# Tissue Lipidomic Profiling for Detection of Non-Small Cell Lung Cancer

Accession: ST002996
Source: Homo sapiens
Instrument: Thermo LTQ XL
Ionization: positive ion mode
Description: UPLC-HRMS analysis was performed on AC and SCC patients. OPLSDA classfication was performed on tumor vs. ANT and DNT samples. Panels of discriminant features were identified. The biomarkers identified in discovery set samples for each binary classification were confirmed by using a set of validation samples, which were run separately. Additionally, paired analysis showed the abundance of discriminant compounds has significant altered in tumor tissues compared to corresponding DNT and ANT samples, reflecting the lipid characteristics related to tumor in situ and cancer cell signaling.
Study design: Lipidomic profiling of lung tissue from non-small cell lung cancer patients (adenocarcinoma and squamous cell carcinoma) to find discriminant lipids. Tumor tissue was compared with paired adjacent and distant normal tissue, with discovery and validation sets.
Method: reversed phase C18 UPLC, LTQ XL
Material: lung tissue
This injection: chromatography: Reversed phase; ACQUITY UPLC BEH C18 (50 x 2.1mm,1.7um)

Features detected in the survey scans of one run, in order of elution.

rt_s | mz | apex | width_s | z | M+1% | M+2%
930 | 786.637 | 6.1e4 | 8 | 1 | 48 | -
930 | 197.145 | 2.2e4 | 6 | - | - | -
931 | 971.778 | 4.2e4 | 7 | 1 | 57 | 22
931 | 660.664 | 3.6e4 | 7 | 1 | 34 | -
931 | 720.649 | 3.4e4 | 8 | 1 | 38 | -
931 | 816.648 | 2.1e4 | 8 | 1 | 48 | -
932 | 608.633 | 8.9e4 | 7 | 1 | 33 | 7
932 | 997.792 | 6.4e4 | 8 | 1 | 54 | -
932 | 1047.808 | 2.6e4 | 15 | - | - | -
932 | 656.630 | 2.2e4 | 8 | 1 | 51 | -
932 | 693.722 | 2.0e4 | 8 | 1 | 52 | -
933 | 679.707 | 9.5e4 | 7 | 1 | 36 | 11
933 | 840.685 | 9.2e4 | 6 | 1 | 49 | 16
933 | 1443.400 | 5.8e4 | 7 | 1 | 121 | 83
933 | 826.711 | 2.9e4 | 7 | 1 | 51 | -
933 | 1104.816 | 2.0e4 | 16 | - | - | -
934 | 1442.400 | 3.3e4 | 7 | - | - | -
935 | 1052.788 | 8.1e4 | 9 | 1 | 59 | -
935 | 898.724 | 5.6e4 | 16 | 1 | 55 | 19
935 | 108.922 | 4.9e4 | 5 | - | - | -
935 | 109.033 | 4.6e4 | 5 | - | - | -
935 | 109.144 | 3.7e4 | 5 | - | - | -
935 | 1008.307 | 2.5e4 | 7 | 1 | 97 | 72
936 | 846.694 | 8.8e4 | 10 | 1 | 52 | 12
936 | 764.675 | 2.2e4 | 10 | - | - | -
937 | 872.710 | 2.3e5 | 9 | 1 | 57 | 11
937 | 1078.803 | 4.9e4 | 16 | - | - | -
937 | 736.644 | 4.5e4 | 11 | 1 | 45 | -
937 | 922.724 | 4.0e4 | 11 | 1 | 73 | -
937 | 762.659 | 3.3e4 | 15 | - | - | -
937 | 638.644 | 2.3e4 | 11 | 1 | 43 | -
938 | 676.659 | 1.5e5 | 10 | 1 | 35 | -
939 | 1005.797 | 3.5e4 | 10 | 1 | 69 | 29
939 | 979.783 | 3.2e4 | 9 | - | - | -
939 | 721.698 | 2.8e4 | 8 | 1 | 43 | -
939 | 763.662 | 1.8e4 | 15 | - | - | -
940 | 632.634 | 1.9e5 | 6 | 1 | 29 | -
940 | 1002.772 | 5.2e4 | 8 | 1 | 46 | -
940 | 1079.805 | 3.4e4 | 15 | - | - | -
940 | 1300.279 | 3.3e4 | 6 | 1 | 96 | 48
940 | 197.144 | 2.2e4 | 8 | - | - | -
940 | 735.712 | 1.9e4 | 6 | 1 | 45 | -
941 | 676.640 | 6.8e4 | 7 | 1 | 38 | -
941 | 709.717 | 4.7e4 | 7 | 1 | 43 | -
941 | 744.652 | 3.9e4 | 10 | 1 | 39 | -
941 | 693.667 | 3.5e4 | 7 | 1 | 54 | -
941 | 1308.265 | 2.0e4 | 6 | 1 | 91 | -
942 | 1054.804 | 1.8e5 | 8 | 1 | 55 | 20
942 | 699.595 | 1.2e5 | 12 | 1 | 34 | 8
943 | 118.086 | 3.3e4 | 71 | - | - | -
943 | 728.653 | 1.8e4 | 9 | 1 | 56 | -
944 | 908.745 | 2.6e4 | 11 | 1 | 65 | -
944 | 912.763 | 2.0e4 | 32 | - | - | -
944 | 1105.822 | 1.9e4 | 12 | - | - | -
947 | 622.648 | 2.6e4 | 7 | 1 | 43 | -
947 | 130.159 | 1.9e4 | 28 | - | - | -
948 | 1023.809 | 1.1e5 | 7 | 1 | 58 | -
948 | 173.078 | 2.9e4 | 35 | - | - | -
948 | 1104.819 | 2.1e4 | 17 | - | - | -
948 | 888.763 | 1.9e4 | 28 | 1 | 72 | -
949 | 1049.824 | 5.4e4 | 7 | 1 | 58 | 21
949 | 197.147 | 2.0e4 | 16 | - | - | -
950 | 966.754 | 1.7e5 | 7 | 1 | 64 | 20
950 | 652.660 | 1.1e5 | 8 | 1 | 36 | 8
950 | 436.341 | 6.4e4 | 48 | - | - | -
950 | 100.111 | 3.5e4 | 44 | - | - | -
950 | 995.788 | 2.8e4 | 8 | 1 | 30 | -
951 | 973.793 | 2.7e4 | 8 | 1 | 60 | -
951 | 730.669 | 2.6e4 | 9 | 1 | 50 | -
951 | 102.258 | 2.1e4 | 5 | - | - | -
952 | 999.809 | 6.1e4 | 8 | 1 | 58 | 24
953 | 664.660 | 1.2e5 | 8 | 1 | 32 | 6
953 | 117.146 | 3.9e4 | 6 | - | - | -
953 | 117.257 | 3.8e4 | 5 | - | - | -
953 | 117.368 | 3.6e4 | 5 | - | - | -
953 | 1025.822 | 2.9e4 | 15 | 1 | 66 | 26
953 | 1082.326 | 2.4e4 | 8 | 1 | 82 | 76
953 | 884.745 | 2.4e4 | 12 | - | - | -
954 | 788.675 | 7.8e4 | 8 | 1 | 42 | 7
954 | 858.730 | 5.8e4 | 10 | 1 | 59 | 18
954 | 722.664 | 2.3e4 | 15 | 1 | 51 | -
954 | 840.705 | 2.2e4 | 19 | - | - | -
954 | 706.669 | 2.0e4 | 8 | - | - | -
954 | 750.659 | 1.8e4 | 22 | - | - | -
954 | 680.654 | 1.8e4 | 13 | 1 | 49 | -
955 | 196.154 | 1.0e5 | 61 | - | - | -
955 | 832.714 | 6.9e4 | 11 | 1 | 47 | -
955 | 1080.818 | 3.7e4 | 17 | 1 | 58 | 23
956 | 916.737 | 2.5e4 | 14 | 1 | 53 | -
957 | 1020.800 | 4.9e4 | 8 | 1 | 63 | -
957 | 914.779 | 2.1e4 | 29 | - | - | -
957 | 696.648 | 2.0e4 | 12 | 1 | 49 | -
958 | 1030.805 | 2.2e5 | 8 | 1 | 51 | 13
958 | 942.754 | 1.2e5 | 9 | 1 | 61 | -
958 | 712.643 | 2.4e4 | 11 | 1 | 53 | -
958 | 971.788 | 2.2e4 | 7 | - | - | -
959 | 636.665 | 1.4e5 | 6 | 1 | 33 | 5
959 | 1007.814 | 3.0e4 | 9 | 1 | 66 | -
959 | 1004.788 | 2.9e4 | 8 | 1 | 76 | -
960 | 1056.820 | 1.7e5 | 9 | 1 | 57 | 15
